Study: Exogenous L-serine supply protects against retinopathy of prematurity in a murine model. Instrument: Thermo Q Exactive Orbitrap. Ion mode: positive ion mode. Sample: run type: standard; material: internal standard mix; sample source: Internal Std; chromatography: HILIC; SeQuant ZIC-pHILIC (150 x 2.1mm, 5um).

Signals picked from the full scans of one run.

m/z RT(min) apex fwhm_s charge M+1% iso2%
137.046 7.14 1.9e4 20 - - -
264.036 7.14 6.1e3 55 - - -
142.086 7.18 1.7e4 77 - - -
100.656 7.18 8.5e3 68 - - -
128.045 7.18 8.3e3 86 - - -
575.115 7.18 7.8e3 8 - - -
170.153 7.18 7.4e3 36 - - -
211.071 7.20 2.4e4 15 - - -
153.134 7.20 1.5e4 12 - - -
359.024 7.20 9.6e3 104 - - -
420.318 7.20 8.1e3 50 - - -
208.117 7.20 7.8e3 32 - - -
78.366 7.20 7.8e3 24 - - -
338.341 7.22 5.4e4 327 - - -
83.061 7.22 4.8e4 5 - - -
144.950 7.22 4.1e4 14 - - -
175.116 7.22 3.3e4 12 - - -
750.561 7.22 2.2e4 73 1 60 -
365.047 7.22 1.8e4 147 - - -
122.057 7.22 1.8e4 14 - - -
146.947 7.22 1.8e4 22 - - -
204.043 7.22 1.7e4 30 - - -
200.058 7.22 1.6e4 42 - - -
242.105 7.22 1.4e4 13 - - -
173.080 7.22 9.3e3 129 - - -
144.102 7.22 7.9e3 27 - - -
332.952 7.22 7.5e3 44 - - -
447.395 7.22 7.4e3 29 - - -
166.086 7.25 2.5e4 17 - - -
170.064 7.25 2.1e4 269 - - -
279.011 7.25 1.3e4 47 - - -
259.122 7.25 1.0e4 32 - - -
142.050 7.25 9.6e3 84 - - -
121.011 7.25 9.2e3 132 - - -
147.076 7.25 7.5e3 25 - - -
905.919 7.25 7.0e3 28 - - -
97.076 7.27 3.5e4 7 - - -
150.079 7.27 3.3e4 8 - - -
128.097 7.27 2.2e4 16 - - -
129.092 7.27 1.9e4 9 - - -
